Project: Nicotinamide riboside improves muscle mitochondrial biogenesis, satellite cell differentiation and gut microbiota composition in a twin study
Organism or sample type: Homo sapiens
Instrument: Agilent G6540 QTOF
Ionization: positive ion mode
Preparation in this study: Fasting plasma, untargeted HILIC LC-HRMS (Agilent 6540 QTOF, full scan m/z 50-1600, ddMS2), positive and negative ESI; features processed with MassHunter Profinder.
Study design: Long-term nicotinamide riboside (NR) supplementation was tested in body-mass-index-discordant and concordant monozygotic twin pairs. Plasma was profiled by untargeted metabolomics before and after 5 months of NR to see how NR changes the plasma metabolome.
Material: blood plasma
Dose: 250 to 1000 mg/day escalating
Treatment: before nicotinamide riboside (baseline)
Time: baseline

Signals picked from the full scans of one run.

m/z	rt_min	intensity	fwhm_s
193.142	8.31	9.7e2	17
261.961	8.32	4.4e2	9
439.384	8.33	4.6e2	15
428.335	8.33	3.9e2	6
212.145	8.33	3.8e2	4
165.111	8.34	5.9e2	16
203.064	8.34	5.3e2	39
707.492	8.34	4.2e2	9
235.000	8.35	1.4e3	27
340.349	8.35	4.0e2	12
229.199	8.36	5.0e2	11
453.398	8.36	4.5e2	13
385.351	8.37	4.1e2	6
308.294	8.38	4.5e2	16
358.368	8.38	4.2e2	5
157.171	8.38	4.1e2	10
152.947	8.39	7.8e2	21
225.131	8.39	5.7e2	12
237.234	8.39	5.3e2	6
124.039	8.39	4.3e2	13
395.359	8.39	3.9e2	9
195.123	8.40	1.3e3	6
378.981	8.40	1.1e3	4
503.959	8.40	8.6e2	3
537.536	8.40	7.9e2	37
195.185	8.41	7.7e2	9
237.231	8.41	5.9e2	20
279.159	8.41	4.9e2	9
428.380	8.41	4.9e2	8
145.075	8.41	4.6e2	7
307.915	8.41	4.6e2	10
109.076	8.42	1.2e3	7
708.508	8.43	7.5e2	21
243.286	8.43	4.4e2	6
142.096	8.44	5.1e2	6
312.361	8.44	4.1e2	6
425.367	8.44	4.0e2	15
272.232	8.45	4.0e2	18
496.421	8.46	7.9e2	20
229.198	8.46	5.9e2	16
226.159	8.46	4.7e2	18
212.146	8.46	4.2e2	6
123.055	8.46	3.9e2	18
227.176	8.47	6.0e2	13
483.408	8.48	5.5e2	12
526.431	8.49	1.0e3	60
384.401	8.49	5.6e2	37
395.356	8.49	4.4e2	21
177.957	8.50	8.2e2	13
322.285	8.51	7.0e2	7
142.097	8.51	5.5e2	6
212.142	8.51	4.1e2	5
90.935	8.51	4.0e2	13
675.675	8.52	4.4e2	15
658.510	8.52	4.2e2	18
112.039	8.52	4.0e2	12
111.055	8.53	8.5e2	3
468.387	8.53	6.3e2	6
203.063	8.53	5.3e2	12
707.489	8.53	4.3e2	9
380.336	8.54	5.8e2	14
340.350	8.54	5.0e2	20
211.005	8.54	4.5e2	2
347.017	8.54	4.3e2	6
308.294	8.57	5.2e2	11
279.163	8.57	4.2e2	13
439.383	8.57	4.1e2	10
350.893	8.57	4.0e2	4
110.060	8.57	3.8e2	4
664.456	8.58	8.8e2	28
325.200	8.58	4.7e2	15
214.253	8.58	4.3e2	13
257.220	8.58	4.2e2	6
193.142	8.60	7.2e2	7
136.930	8.60	6.5e2	10
145.985	8.60	5.4e2	15
346.009	8.60	4.6e2	7
211.002	8.62	4.9e2	7
165.112	8.62	4.0e2	10
225.128	8.64	6.3e2	5
316.320	8.64	5.1e2	12
149.023	8.65	8.4e2	14
336.322	8.65	6.9e2	6
142.096	8.65	3.7e2	4
438.376	8.66	1.3e3	7
123.084	8.66	8.4e2	13
483.408	8.66	5.2e2	20
143.117	8.66	4.5e2	8
151.035	8.66	4.4e2	5
273.253	8.66	4.2e2	5
162.126	8.66	3.8e2	9
227.173	8.67	6.5e2	8
600.469	8.67	4.1e2	9
165.110	8.68	6.3e2	12
123.055	8.69	6.2e2	16
271.915	8.69	5.9e2	6
556.442	8.69	5.7e2	35
212.144	8.69	5.5e2	4
226.159	8.69	4.8e2	4
336.326	8.70	7.9e2	9
310.309	8.73	9.8e2	6
255.944	8.73	5.4e2	9
395.170	8.73	4.7e2	6
261.961	8.74	4.9e2	21
275.934	8.75	6.9e2	9
279.159	8.75	5.6e2	6
358.367	8.75	4.0e2	15
227.176	8.76	5.3e2	6
239.083	8.76	4.5e2	4
214.918	8.76	4.3e2	16
453.396	8.77	5.3e2	5
129.104	8.78	5.2e2	5
226.162	8.78	4.6e2	6
468.390	8.79	8.2e2	36
193.144	8.79	4.8e2	4
237.232	8.80	5.1e2	12
157.170	8.80	4.0e2	9
104.070	8.81	1.1e3	3
90.935	8.81	5.2e2	11
225.133	8.81	5.2e2	6
64.015	8.82	9.8e2	16
143.117	8.83	6.1e2	8
111.055	8.83	4.4e2	16
251.187	8.84	4.8e2	13
172.956	8.84	3.9e2	9
312.363	8.85	5.4e2	18
369.384	8.85	5.0e2	6
310.312	8.86	6.1e2	7
429.406	8.86	5.0e2	10
111.091	8.87	4.1e2	6
212.142	8.88	6.4e2	10
226.180	8.88	6.2e2	21
340.351	8.89	6.1e2	8
310.310	8.90	7.8e2	45
168.123	8.90	7.8e2	31
199.130	8.91	4.6e2	8
112.039	8.92	6.8e2	7
428.338	8.92	5.7e2	18
157.170	8.92	4.0e2	10
227.177	8.93	7.4e2	6
145.985	8.93	5.9e2	7
395.354	8.94	3.9e2	8
273.253	8.94	3.9e2	4
676.677	8.94	3.7e2	4
346.011	8.96	4.7e2	12
308.295	8.96	4.0e2	10
664.456	8.97	8.3e2	24
364.338	8.97	4.8e2	10
322.288	8.97	4.3e2	9
124.039	8.97	3.8e2	16
707.489	8.99	3.9e2	9
152.118	9.00	1.0e3	16
229.200	9.00	5.4e2	10
211.001	9.00	4.1e2	12
384.401	9.01	7.0e2	10
565.564	9.02	5.7e2	18
556.441	9.02	5.2e2	43
212.144	9.02	5.1e2	6
413.266	9.02	4.7e2	35
152.946	9.02	4.3e2	12
237.233	9.03	6.1e2	17
103.050	9.03	5.5e2	18
123.055	9.03	4.2e2	10
243.286	9.03	3.9e2	7
153.139	9.03	3.8e2	9
199.143	9.04	3.8e2	2
162.126	9.05	4.2e2	7
223.215	9.07	4.4e2	6
172.956	9.08	4.8e2	8
658.509	9.08	3.8e2	15
225.132	9.09	6.9e2	18
145.985	9.09	4.7e2	6
226.182	9.11	6.4e2	4
284.294	9.11	5.6e2	22
675.674	9.12	5.2e2	18
266.221	9.12	3.8e2	18
226.159	9.13	6.1e2	9
195.186	9.13	4.2e2	9
483.408	9.14	4.6e2	27
366.371	9.14	4.1e2	7
243.288	9.14	4.1e2	17
614.483	9.15	4.8e2	27
148.112	9.16	5.3e2	7
227.173	9.16	5.2e2	6
203.062	9.16	4.2e2	8
193.973	9.17	4.4e2	12
211.003	9.19	3.9e2	9
177.957	9.20	5.8e2	13
212.142	9.20	3.8e2	6
346.011	9.22	3.8e2	4
437.345	9.23	7.0e2	43
212.146	9.24	5.7e2	13
181.169	9.24	5.0e2	8
429.404	9.24	4.5e2	9
235.000	9.25	9.4e2	10
199.131	9.26	6.7e2	7
325.200	9.26	5.1e2	7
59.060	9.26	3.8e2	7
275.933	9.28	4.5e2	28
165.112	9.28	4.1e2	10
